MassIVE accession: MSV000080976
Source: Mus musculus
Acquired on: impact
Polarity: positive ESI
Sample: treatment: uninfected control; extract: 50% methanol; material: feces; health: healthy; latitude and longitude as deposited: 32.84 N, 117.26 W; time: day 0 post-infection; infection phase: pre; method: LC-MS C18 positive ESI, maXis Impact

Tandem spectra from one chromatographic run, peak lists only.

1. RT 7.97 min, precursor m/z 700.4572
m/z 700.451 (999); 117.095 (68); 175.137 (54); 233.180 (43); 157.105 (42); 389.255 (35); 565.328 (30); 623.358 (28); 115.079 (26); 681.415 (24).

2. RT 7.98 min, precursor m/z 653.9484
m/z 117.096 (999); 175.137 (949); 651.389 (391); 447.296 (323); 186.129 (319); 627.415 (278); 131.074 (273); 419.237 (273); 157.127 (265); 103.045 (258).

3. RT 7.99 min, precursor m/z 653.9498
m/z 117.096 (999); 175.138 (541); 651.390 (460); 477.267 (403); 447.293 (340); 233.180 (328); 103.044 (326); 99.086 (317); 157.108 (296); 535.307 (277).

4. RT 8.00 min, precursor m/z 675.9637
m/z 672.450 (999); 117.095 (827); 175.136 (528); 672.952 (451); 637.379 (271); 463.253 (256); 233.178 (244); 103.042 (221); 108.090 (191); 389.252 (188).

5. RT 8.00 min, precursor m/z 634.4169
m/z 634.411 (999); 175.138 (66); 117.095 (39); 233.176 (31); 607.372 (29); 389.253 (29); 631.459 (28); 491.289 (27); 375.199 (26); 313.200 (24).

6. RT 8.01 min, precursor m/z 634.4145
m/z 634.410 (999); 175.137 (41); 117.095 (37); 433.243 (37); 549.319 (30); 375.201 (29); 389.252 (26); 605.403 (25); 99.085 (25); 491.287 (24).

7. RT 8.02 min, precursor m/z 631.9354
m/z 175.137 (999); 117.097 (629); 353.227 (439); 629.434 (385); 103.045 (366); 186.127 (364); 433.243 (335); 491.285 (326); 607.366 (320); 549.330 (290).

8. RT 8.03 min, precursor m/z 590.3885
m/z 590.386 (999); 554.374 (339); 554.873 (234); 555.374 (144); 131.075 (83); 588.399 (52); 389.252 (50); 117.095 (48); 411.365 (45); 175.137 (44).

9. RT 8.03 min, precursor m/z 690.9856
m/z 131.074 (999); 117.096 (959); 689.418 (804); 656.418 (773); 175.134 (729); 233.177 (579); 99.086 (476); 656.931 (396); 108.090 (389); 282.282 (361).

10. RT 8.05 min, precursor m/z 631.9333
m/z 175.136 (999); 117.095 (662); 628.419 (662); 433.244 (655); 549.320 (572); 353.232 (565); 608.363 (491); 629.438 (453); 607.365 (443); 629.406 (440).

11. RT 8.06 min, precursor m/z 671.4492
m/z 671.444 (999); 634.413 (297); 131.075 (212); 634.912 (107); 103.077 (87); 623.404 (86); 635.416 (82); 175.140 (80); 117.097 (79); 210.150 (75).

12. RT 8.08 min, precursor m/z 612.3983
m/z 612.397 (999); 583.393 (80); 117.095 (56); 447.255 (40); 563.340 (33); 583.892 (30); 389.213 (29); 131.074 (28); 184.076 (25); 117.057 (24).

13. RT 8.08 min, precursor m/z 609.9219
m/z 117.095 (999); 505.302 (411); 563.338 (358); 175.134 (339); 583.392 (307); 447.259 (303); 279.234 (295); 389.259 (252); 564.350 (247); 157.105 (240).

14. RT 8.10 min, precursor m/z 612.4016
m/z 612.398 (999); 117.097 (56); 389.253 (40); 389.219 (33); 447.256 (32); 583.901 (31); 583.396 (31); 279.234 (25); 563.348 (25); 429.278 (23).

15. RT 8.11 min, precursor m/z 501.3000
m/z 499.341 (999); 501.299 (235); 498.366 (29); 481.330 (21).

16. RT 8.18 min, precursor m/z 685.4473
m/z 685.445 (999); 117.095 (68); 175.138 (64); 233.177 (38); 651.387 (35); 593.346 (32); 419.222 (31); 313.201 (29); 477.264 (29); 535.310 (28).

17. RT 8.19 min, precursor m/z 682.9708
m/z 175.136 (999); 117.095 (998); 103.044 (730); 233.179 (626); 679.467 (536); 389.254 (473); 419.224 (463); 157.109 (450); 681.467 (432); 186.128 (430).

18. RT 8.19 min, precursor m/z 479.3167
m/z 479.314 (999); 477.297 (396); 165.095 (258); 453.375 (153); 187.042 (124); 95.090 (123); 135.122 (119); 109.108 (97); 321.285 (88); 166.097 (83).

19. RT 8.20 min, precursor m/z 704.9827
m/z 701.472 (999); 117.095 (936); 175.137 (920); 233.178 (806); 447.294 (493); 701.983 (432); 703.474 (366); 702.496 (344); 115.078 (324); 99.086 (315).

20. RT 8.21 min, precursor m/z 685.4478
m/z 685.444 (999); 117.096 (86); 175.135 (71); 361.183 (43); 593.348 (43); 331.213 (39); 389.251 (35); 419.229 (34); 477.275 (34); 651.395 (33).

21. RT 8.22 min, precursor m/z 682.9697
m/z 117.096 (999); 175.136 (979); 679.458 (589); 679.958 (511); 681.467 (441); 233.177 (426); 389.255 (369); 419.229 (323); 361.186 (299); 593.347 (289).

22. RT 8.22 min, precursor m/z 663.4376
m/z 663.432 (999); 117.095 (61); 661.455 (52); 99.086 (37); 491.289 (35); 103.044 (33); 607.369 (32); 433.241 (29); 175.137 (28); 233.180 (27).

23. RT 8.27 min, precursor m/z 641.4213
m/z 641.419 (999); 117.096 (102); 612.415 (69); 175.136 (49); 612.916 (48); 621.376 (34); 563.339 (33); 389.254 (31); 447.293 (29); 233.177 (29).

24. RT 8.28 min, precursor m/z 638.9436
m/z 117.095 (999); 175.135 (660); 635.745 (454); 175.101 (391); 233.178 (381); 117.059 (345); 108.091 (297); 157.125 (257); 621.384 (250); 389.247 (248).

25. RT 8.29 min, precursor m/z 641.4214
m/z 641.419 (999); 117.096 (65); 175.138 (52); 612.419 (37); 621.397 (35); 447.264 (32); 505.302 (31); 389.255 (30); 612.917 (29); 117.061 (28).

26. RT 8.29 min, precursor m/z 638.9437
m/z 117.094 (999); 175.137 (930); 389.216 (553); 612.413 (510); 233.177 (425); 505.299 (395); 635.426 (391); 563.342 (389); 87.050 (375); 612.918 (339).

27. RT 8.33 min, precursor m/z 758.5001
m/z 758.490 (999); 117.096 (99); 175.137 (67); 565.323 (50); 233.177 (41); 739.445 (41); 447.295 (39); 99.088 (39); 157.106 (39); 186.129 (37).

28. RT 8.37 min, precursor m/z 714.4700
m/z 714.465 (999); 175.136 (83); 117.095 (59); 651.393 (49); 389.252 (47); 593.354 (43); 419.231 (42); 535.306 (39); 477.271 (38); 709.433 (35).

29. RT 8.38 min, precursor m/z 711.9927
m/z 117.096 (999); 175.136 (707); 233.177 (581); 157.127 (507); 389.254 (490); 115.080 (449); 103.044 (418); 186.129 (398); 419.225 (302); 505.335 (292).

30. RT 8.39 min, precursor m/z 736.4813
m/z 736.479 (999); 117.095 (142); 175.137 (95); 186.129 (71); 447.295 (58); 233.179 (45); 505.335 (44); 115.080 (39); 389.253 (38); 157.107 (37).

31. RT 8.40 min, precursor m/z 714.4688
m/z 714.466 (999); 117.095 (101); 99.085 (50); 175.137 (47); 389.253 (38); 651.401 (37); 535.310 (37); 419.228 (35); 709.437 (30); 233.178 (30).

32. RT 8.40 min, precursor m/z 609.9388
m/z 447.293 (999); 117.095 (788); 175.136 (768); 389.252 (655); 505.331 (518); 563.378 (467); 233.177 (420); 313.201 (330); 606.381 (266); 157.108 (244).

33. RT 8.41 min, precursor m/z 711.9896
m/z 117.094 (999); 175.136 (521); 708.476 (519); 447.293 (387); 709.433 (365); 233.176 (354); 651.394 (335); 389.249 (331); 419.229 (314); 535.311 (304).

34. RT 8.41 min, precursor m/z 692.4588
m/z 692.453 (999); 117.095 (76); 175.138 (43); 233.177 (43); 607.366 (41); 663.451 (30); 186.128 (29); 103.043 (28); 389.255 (28); 689.449 (28).

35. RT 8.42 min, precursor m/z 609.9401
m/z 117.096 (999); 389.253 (863); 447.294 (711); 175.138 (513); 505.334 (503); 369.355 (500); 233.175 (358); 606.392 (313); 563.377 (308); 506.344 (277).

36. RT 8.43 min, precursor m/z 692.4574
m/z 692.454 (999); 117.096 (105); 175.137 (69); 491.284 (48); 103.045 (38); 99.085 (34); 389.256 (32); 133.090 (30); 665.411 (30); 186.127 (28).

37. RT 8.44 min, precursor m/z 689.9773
m/z 117.094 (999); 175.137 (899); 103.044 (647); 686.469 (573); 157.124 (471); 115.080 (439); 233.180 (359); 686.972 (352); 186.126 (330); 375.203 (317).

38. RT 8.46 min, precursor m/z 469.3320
m/z 187.041 (999); 469.329 (164); 188.044 (72); 205.052 (54).

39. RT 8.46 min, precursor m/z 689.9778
m/z 686.465 (999); 117.095 (931); 686.964 (511); 133.091 (375); 687.475 (369); 175.136 (364); 157.127 (272); 607.374 (213); 233.177 (210); 166.096 (205).

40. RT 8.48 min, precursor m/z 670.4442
m/z 670.440 (999); 117.096 (68); 505.298 (49); 563.340 (45); 447.295 (40); 175.137 (38); 621.379 (36); 447.263 (34); 389.219 (31); 233.179 (30).

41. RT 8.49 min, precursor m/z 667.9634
m/z 664.764 (999); 665.099 (768); 117.095 (726); 175.137 (655); 665.437 (583); 389.220 (383); 447.286 (348); 233.181 (330); 505.299 (289); 447.264 (283).

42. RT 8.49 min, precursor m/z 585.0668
m/z 389.252 (999); 117.095 (839); 133.091 (833); 175.137 (643); 437.239 (461); 331.214 (448); 505.332 (448); 520.820 (448); 233.180 (442); 99.085 (413).

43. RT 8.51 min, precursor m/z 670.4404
m/z 670.439 (999); 117.095 (50); 447.262 (43); 447.294 (43); 175.137 (42); 621.384 (42); 563.342 (41); 505.296 (40); 157.105 (36); 331.213 (35).

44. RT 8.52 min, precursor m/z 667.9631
m/z 665.094 (999); 664.767 (942); 665.433 (721); 664.449 (653); 117.094 (537); 665.766 (389); 505.336 (374); 233.178 (350); 157.124 (306); 389.222 (300).

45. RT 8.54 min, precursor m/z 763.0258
m/z 117.095 (999); 175.135 (986); 233.177 (579); 157.125 (435); 695.420 (434); 753.464 (415); 759.519 (410); 108.090 (397); 389.254 (370); 99.085 (344).

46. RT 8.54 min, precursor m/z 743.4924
m/z 743.487 (999); 175.137 (109); 117.096 (91); 389.254 (67); 447.296 (67); 233.179 (62); 186.128 (55); 505.337 (51); 651.393 (49); 535.312 (48).

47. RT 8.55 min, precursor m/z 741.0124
m/z 117.095 (999); 175.136 (797); 447.293 (453); 157.126 (433); 233.178 (417); 115.080 (378); 186.128 (361); 389.252 (338); 99.086 (274); 505.341 (274).

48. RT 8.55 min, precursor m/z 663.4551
m/z 663.449 (999); 117.095 (203); 661.461 (152); 175.136 (111); 233.178 (87); 313.201 (75); 607.401 (68); 186.131 (61); 433.279 (57); 563.352 (56).

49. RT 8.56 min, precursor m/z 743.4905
m/z 743.488 (999); 117.096 (104); 175.137 (83); 233.179 (52); 157.106 (49); 593.355 (44); 157.126 (43); 186.128 (43); 99.085 (40); 389.253 (38).

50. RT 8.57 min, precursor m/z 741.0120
m/z 117.095 (999); 175.137 (804); 233.179 (574); 447.293 (549); 389.252 (539); 157.108 (506); 157.125 (444); 186.128 (440); 438.287 (382); 505.338 (363).

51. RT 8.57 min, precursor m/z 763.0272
m/z 759.518 (999); 117.095 (936); 175.137 (511); 760.524 (424); 760.015 (420); 157.127 (397); 115.080 (348); 759.854 (334); 103.043 (306); 108.091 (274).

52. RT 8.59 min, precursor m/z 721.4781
m/z 721.474 (999); 175.136 (71); 117.095 (69); 103.044 (42); 99.085 (39); 549.324 (39); 389.249 (38); 447.298 (37); 665.410 (36); 375.198 (35).

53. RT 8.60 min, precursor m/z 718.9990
m/z 175.136 (999); 117.095 (926); 103.044 (578); 233.179 (566); 157.125 (547); 607.364 (496); 447.292 (418); 491.281 (365); 505.337 (339); 433.239 (337).

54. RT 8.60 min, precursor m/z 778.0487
m/z 117.096 (999); 175.138 (839); 233.178 (618); 157.126 (512); 447.290 (476); 115.079 (406); 725.460 (397); 99.084 (326); 435.257 (313); 157.109 (311).

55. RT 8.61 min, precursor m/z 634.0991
m/z 117.096 (999); 447.291 (955); 389.253 (685); 175.135 (631); 99.085 (622); 563.369 (606); 313.201 (555); 621.420 (498); 157.126 (414); 233.179 (408).

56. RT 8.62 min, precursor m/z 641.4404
m/z 641.436 (999); 117.095 (76); 389.253 (70); 563.376 (69); 505.336 (63); 447.296 (59); 175.136 (48); 331.210 (43); 621.419 (38); 313.201 (30).

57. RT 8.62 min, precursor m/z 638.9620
m/z 635.747 (999); 117.095 (701); 635.412 (689); 636.082 (566); 447.293 (428); 175.136 (421); 389.253 (338); 505.335 (324); 563.377 (288); 636.419 (277).

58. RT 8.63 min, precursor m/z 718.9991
m/z 175.134 (999); 117.095 (982); 103.043 (668); 715.485 (654); 715.989 (480); 447.292 (452); 607.364 (438); 108.091 (394); 665.412 (394); 115.078 (360).

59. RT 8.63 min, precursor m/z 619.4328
m/z 117.095 (999); 133.091 (907); 175.138 (813); 389.252 (781); 447.293 (719); 505.338 (606); 331.212 (595); 115.081 (528); 157.125 (517); 99.083 (495).

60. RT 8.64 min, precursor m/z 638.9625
m/z 635.751 (999); 117.095 (678); 635.412 (608); 636.081 (594); 447.298 (574); 389.255 (538); 505.336 (521); 175.136 (474); 621.414 (405); 563.372 (389).
